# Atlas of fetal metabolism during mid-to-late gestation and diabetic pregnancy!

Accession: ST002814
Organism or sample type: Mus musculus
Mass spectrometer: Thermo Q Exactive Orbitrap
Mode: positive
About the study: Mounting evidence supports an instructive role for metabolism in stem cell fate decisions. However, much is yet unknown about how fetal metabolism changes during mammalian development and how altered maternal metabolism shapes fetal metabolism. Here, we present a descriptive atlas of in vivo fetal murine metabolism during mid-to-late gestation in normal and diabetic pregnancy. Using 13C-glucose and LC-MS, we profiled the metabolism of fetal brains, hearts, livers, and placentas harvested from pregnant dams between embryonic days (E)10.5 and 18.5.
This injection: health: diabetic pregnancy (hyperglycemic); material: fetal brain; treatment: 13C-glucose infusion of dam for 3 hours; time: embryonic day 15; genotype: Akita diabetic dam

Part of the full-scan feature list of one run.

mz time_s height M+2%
212.1147 404 3.3e4 -
101.0711 404 3.3e4 -
309.0406 404 3.3e4 -
502.2736 404 3.2e4 -
183.0963 404 2.9e4 -
209.0680 404 2.5e4 -
226.1073 404 2.5e4 -
374.1641 404 2.5e4 -
159.0759 404 2.3e4 -
128.0705 404 2.1e4 -
327.1020 404 2.1e4 -
190.0492 404 1.7e4 -
310.1118 407 2.4e5 -
142.0471 407 2.4e5 -
234.0963 407 1.9e5 -
189.0863 407 1.8e5 -
205.1177 407 1.8e5 -
358.1957 407 1.6e5 -
302.1432 407 1.5e5 -
332.0937 407 1.3e5 -
133.0604 407 1.2e5 -
503.2063 407 1.0e5 -
198.0423 407 9.9e4 -
429.1695 407 9.9e4 -
312.1152 407 9.8e4 -
174.0756 407 9.4e4 -
221.0415 407 8.3e4 -
302.1334 407 6.7e4 -
161.0915 407 6.5e4 -
380.1498 407 5.8e4 -
346.1229 407 5.5e4 -
237.1062 407 4.6e4 -
232.0421 407 4.3e4 -
441.1530 407 3.5e4 -
487.2775 407 3.4e4 -
311.1071 407 3.3e4 -
208.0632 407 3.2e4 -
422.1040 407 3.1e4 -
432.2349 407 2.9e4 -
193.1329 407 2.3e4 -
155.0422 407 2.3e4 -
380.1103 407 1.8e4 -
429.1571 407 1.8e4 -
294.1169 411 2.1e5 -
219.0467 411 2.0e5 -
212.0585 411 1.9e5 -
120.0820 411 1.3e5 -
233.0622 411 1.3e5 -
288.1043 411 1.0e5 -
120.0738 411 1.0e5 -
186.1061 411 8.8e4 -
162.0753 411 8.8e4 -
120.0726 411 8.4e4 -
148.0599 411 7.8e4 -
84.0448 411 7.1e4 -
279.0464 411 7.0e4 -
300.1371 411 6.2e4 -
231.0966 411 5.4e4 -
102.0662 411 3.9e4 -
218.1492 411 3.8e4 -
423.1814 411 3.6e4 -
173.0916 411 3.5e4 -
300.1277 411 3.4e4 -
240.1069 411 3.2e4 -
373.2064 411 2.5e4 -
329.0036 411 2.4e4 -
330.1378 411 2.3e4 -
212.1281 414 2.1e5 -
360.1483 414 2.0e5 -
212.1049 414 1.8e5 -
271.1392 414 1.4e5 -
212.1030 414 1.2e5 -
383.0850 414 1.1e5 -
477.2093 414 1.1e5 -
401.2128 414 9.9e4 -
120.0540 414 8.1e4 -
212.1078 414 5.7e4 -
146.1647 414 5.3e4 -
195.0872 414 4.1e4 -
212.1197 414 2.9e4 -
174.1119 414 1.7e4 -
219.1332 417 2.4e5 -
620.1219 417 2.1e5 -
773.0741 417 1.7e5 -
284.0788 417 1.5e5 -
523.0463 417 1.4e5 -
223.0805 417 1.1e5 -
188.1024 417 9.0e4 -
314.1451 417 8.9e4 -
212.1110 417 4.7e4 -
168.0683 417 2.8e4 -
146.9798 417 2.5e4 -
280.0908 420 2.0e5 -
385.1522 420 1.3e5 -
328.1128 420 8.2e4 -
233.1122 420 6.6e4 -
370.0935 420 5.8e4 -
174.0868 423 2.2e5 -
98.9834 423 1.3e5 -
86.0958 423 1.1e5 -
86.0604 423 1.1e5 -
312.1382 423 1.0e5 -
469.1960 423 1.0e5 -
114.0549 423 6.5e4 -
144.9817 423 6.5e4 -
184.0727 426 2.4e5 -
126.0280 426 1.9e5 -
261.6040 426 1.9e5 -
126.0024 426 1.8e5 -
446.1572 426 1.3e5 -
110.0071 426 1.2e5 -
520.0853 429 1.6e5 -
508.1376 429 1.5e5 -
90.0782 429 7.8e4 -
126.0399 432 2.1e5 -
90.0643 432 1.7e5 -
90.0326 432 1.3e5 -
340.0826 435 2.3e5 -
257.0902 435 2.0e5 -
507.1193 438 2.0e5 -
249.1547 438 1.7e5 -
258.0740 441 2.1e5 -
598.0965 441 1.7e5 -
90.0462 441 1.4e5 -
115.0499 444 1.3e5 -
263.0313 444 1.3e5 -
272.0786 444 9.8e4 -
198.0966 444 9.7e4 -
378.1143 447 1.1e5 -
73.7899 447 1.0e5 -
87.0556 447 9.9e4 -
129.0655 453 2.4e5 -
123.0553 453 1.9e5 -
101.0711 453 1.9e5 -
413.0874 453 1.7e5 -
169.0577 453 1.4e5 -
295.1511 453 1.1e5 -
434.1419 456 1.6e5 -
433.1040 456 1.4e5 -
189.1227 456 1.2e5 -
175.0893 456 7.3e4 -
358.1624 459 2.1e5 -
110.0713 459 1.8e5 -
330.0717 459 1.3e5 -
293.0904 462 1.7e5 -
595.1558 462 1.4e5 -
272.1425 462 1.3e5 -
104.0414 465 2.1e5 -
148.0354 465 7.4e4 -
296.0894 465 6.5e4 -
330.1401 465 6.5e4 -
148.0397 468 2.2e5 -
148.1238 468 2.0e5 -
477.1588 468 1.9e5 -
391.1367 468 1.8e5 -
305.1001 468 1.3e5 -
441.1463 468 1.2e5 -
361.1813 468 1.1e5 -
104.0670 471 2.3e5 -
198.0520 471 1.7e5 -
104.0638 471 1.4e5 -
152.0469 471 1.3e5 -
104.0787 471 9.5e4 -
103.0583 471 6.6e4 -
150.0185 471 6.2e4 -
150.0464 471 5.8e4 -
150.0606 471 4.9e4 -
105.0677 474 2.3e5 -
367.3271 474 2.0e5 -
367.0653 474 2.0e5 -
366.9547 474 1.9e5 -
654.2038 474 1.3e5 -
104.0849 474 1.3e5 -
80.9732 474 9.0e4 -
320.2170 474 6.8e4 -
104.1064 474 6.2e4 -
148.0661 477 2.4e5 -
339.1067 477 1.7e5 -
128.0703 477 8.9e4 -
151.0670 477 8.8e4 -
177.1118 477 8.1e4 -
91.7836 477 7.6e4 -
85.0480 477 7.3e4 -
317.1533 477 7.0e4 -
146.1648 477 5.2e4 -
146.9799 477 4.7e4 -
339.1413 480 2.2e5 -
389.1201 480 2.1e5 -
136.0507 480 1.7e5 -
86.0960 480 1.5e5 -
156.0413 480 1.4e5 -
183.8742 480 1.1e5 -
353.1071 480 1.1e5 -
184.2826 480 9.5e4 -
421.1097 480 8.7e4 -
71.0726 480 5.9e4 -
222.0283 483 1.5e5 -
264.0465 483 9.9e4 -
384.1130 483 9.7e4 -
124.0868 483 8.9e4 -
